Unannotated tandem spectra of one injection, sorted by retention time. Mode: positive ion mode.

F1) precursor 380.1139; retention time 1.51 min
190.0862, 8
245.0234, 7
257.0246, 15
269.0244, 5
287.0349, 79
288.0375, 8
299.0348, 100
300.0391, 9
317.0454, 31
335.0555, 11

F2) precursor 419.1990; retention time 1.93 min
71.0855, 6
149.0234, 6
161.0547, 8
205.0809, 88
237.1070, 24
249.1071, 100
250.1101, 5
298.2011, 5
370.1223, 5
419.2000, 21

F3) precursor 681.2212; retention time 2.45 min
131.0016, 17
149.0122, 11
263.0590, 21
281.0697, 47
299.0801, 24
409.0956, 28
439.1061, 29
457.1168, 100
458.1202, 13
475.1275, 28

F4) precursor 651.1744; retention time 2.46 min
131.0017, 16
149.0123, 12
263.0591, 23
281.0698, 48
299.0803, 21
409.0957, 26
439.1060, 28
457.1170, 100
458.1202, 12
475.1276, 27

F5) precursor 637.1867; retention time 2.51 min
135.0233, 17
135.0441, 44
204.9944, 18
231.0595, 22
249.0703, 100
319.0407, 40
320.0452, 18
363.1175, 17
413.2654, 20
443.1285, 48

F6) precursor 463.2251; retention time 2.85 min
205.0809, 22
237.1071, 12
249.1072, 100
250.1100, 7
463.2253, 22

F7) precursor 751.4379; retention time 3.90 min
247.1671, 25
248.1709, 2
387.2143, 100
388.2182, 15

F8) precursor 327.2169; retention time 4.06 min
95.0493, 53
95.0857, 72
107.0857, 63
133.1014, 63
145.1013, 100
159.1171, 61
187.1483, 83
201.1277, 58
219.1382, 79
291.1978, 63

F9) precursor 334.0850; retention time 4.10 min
158.9741, 7
260.0894, 8
270.0424, 60
285.0760, 7
288.0531, 63
289.0555, 6
293.0584, 100
294.0613, 10
311.0690, 22
334.0847, 23

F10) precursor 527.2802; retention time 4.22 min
481.1572, 1
509.2684, 2
527.2791, 100

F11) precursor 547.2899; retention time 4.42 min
85.0648, 36
113.0597, 26
283.1694, 30
311.2004, 16
313.2165, 32
337.2164, 17
407.2581, 54
425.2684, 73
529.2798, 26
547.2941, 100

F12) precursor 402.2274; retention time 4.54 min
84.0444, 33
102.0551, 32
152.0343, 49
159.1171, 46
170.0449, 35
188.0556, 100
210.1128, 51
215.1797, 42
356.2229, 52
384.2179, 47

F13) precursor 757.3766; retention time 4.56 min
163.0366, 2
203.1043, 5
343.1514, 21
344.1544, 2
401.1949, 4
419.2045, 1
437.2157, 100
438.2187, 17

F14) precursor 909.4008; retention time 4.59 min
401.1949, 2
437.2158, 100
438.2188, 14
495.1745, 12
496.1753, 2

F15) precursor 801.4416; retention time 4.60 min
245.0475, 4
247.1671, 29
267.0683, 5
387.2144, 100
388.2177, 14
437.2160, 48
438.2191, 10
439.2317, 25
440.2347, 6
471.1682, 4

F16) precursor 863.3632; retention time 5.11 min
336.0040, 11
392.0663, 96
393.0687, 11
448.1292, 100
449.1340, 14
469.1544, 15
576.2275, 12
604.2231, 20
622.2334, 20
666.2597, 23

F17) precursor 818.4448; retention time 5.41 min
163.0367, 7
192.0269, 10
245.1513, 24
385.1986, 100
386.2021, 15
420.2146, 49
421.2181, 27
456.2357, 28
457.2386, 5
460.2012, 4

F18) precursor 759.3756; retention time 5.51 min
184.0735, 3
347.0948, 2
365.1053, 6
421.1315, 3
537.3036, 28
538.3070, 6
597.3250, 8
699.3550, 30
700.3575, 7
759.3756, 100

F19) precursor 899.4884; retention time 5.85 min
437.1931, 100
438.1963, 13
456.2679, 2
456.7679, 1
467.2765, 3
485.2872, 61
486.2907, 9

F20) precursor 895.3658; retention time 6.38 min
296.0654, 100
297.0702, 12
459.1778, 43
460.1807, 7

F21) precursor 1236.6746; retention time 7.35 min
394.1685, 46
412.1794, 100
413.1828, 11
430.1908, 11
435.1955, 42
749.3821, 60
750.3851, 12
793.4082, 91
794.4124, 20
837.4346, 30

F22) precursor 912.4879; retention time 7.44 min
410.1410, 21
412.1574, 88
430.1680, 28
484.2147, 100
501.2178, 38
502.2251, 65
525.2421, 35
697.3154, 24
841.4433, 54
912.4929, 72

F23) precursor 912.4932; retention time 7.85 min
410.1413, 24
412.1570, 87
430.1679, 31
484.2144, 100
501.2174, 37
502.2249, 61
525.2411, 37
697.3148, 23
841.4428, 56
912.4926, 72

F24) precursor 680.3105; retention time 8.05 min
364.0715, 13
412.1569, 40
421.1421, 14
438.1443, 24
465.1319, 100
466.1345, 13
609.2614, 94
610.2647, 18
637.2930, 27
680.3102, 45

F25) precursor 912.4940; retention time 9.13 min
410.1413, 25
412.1571, 88
430.1675, 32
484.2145, 100
501.2175, 47
502.2248, 65
525.2413, 31
841.4432, 63
869.4749, 23
912.4937, 73

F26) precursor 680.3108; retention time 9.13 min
364.0717, 13
412.1568, 37
421.1418, 13
438.1445, 24
440.1896, 12
465.1320, 100
609.2616, 98
610.2647, 21
637.2931, 30
680.3109, 51

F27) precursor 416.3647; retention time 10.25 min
122.0726, 2
150.0676, 29
151.0753, 100
152.0826, 12
164.0833, 5
177.0910, 5
191.1068, 31
192.1105, 3
205.1224, 2
416.3647, 93

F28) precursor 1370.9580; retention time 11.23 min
439.2028, 48
440.2062, 17
495.2656, 100
496.2690, 41
551.3287, 47
552.3319, 22
607.3907, 43
608.3942, 24
663.4528, 78
664.4563, 46

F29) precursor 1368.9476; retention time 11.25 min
383.1402, 10
439.2029, 34
495.2658, 75
496.2693, 10
551.3288, 39
552.3321, 6
607.3909, 46
608.3942, 7
663.4529, 100
664.4564, 15

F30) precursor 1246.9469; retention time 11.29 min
328.2615, 1
584.5009, 100
585.5042, 19
685.4340, 22
686.4377, 4
726.4622, 2

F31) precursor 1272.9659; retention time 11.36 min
328.2610, 2
610.5157, 100
611.5190, 20
685.4338, 18
686.4362, 4
726.4603, 2

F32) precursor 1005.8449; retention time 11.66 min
306.2793, 1
655.5261, 1
705.5770, 2
723.5886, 100
724.5919, 25
1005.8448, 52

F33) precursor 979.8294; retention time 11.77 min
655.5275, 1
705.5778, 2
723.5886, 100
724.5919, 21
979.8290, 72

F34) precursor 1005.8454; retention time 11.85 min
306.2788, 1
705.5779, 2
723.5889, 100
724.5922, 25
1005.8463, 54

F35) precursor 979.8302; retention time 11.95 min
306.2789, 7
307.2821, 2
575.5026, 2
576.5048, 1
705.5798, 2
723.5884, 100
724.5916, 22
841.4432, 1
912.4938, 2
979.8303, 73

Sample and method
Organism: Alternaria
Instrument: Q Exactive
Preparation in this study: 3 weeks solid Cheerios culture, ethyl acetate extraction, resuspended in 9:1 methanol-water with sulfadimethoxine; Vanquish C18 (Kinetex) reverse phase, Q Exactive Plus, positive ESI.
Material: fungal culture extract
Method: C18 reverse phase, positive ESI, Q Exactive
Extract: ethyl acetate
Time: 3 weeks
Data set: Chemical and Genetic Fungal Diversity
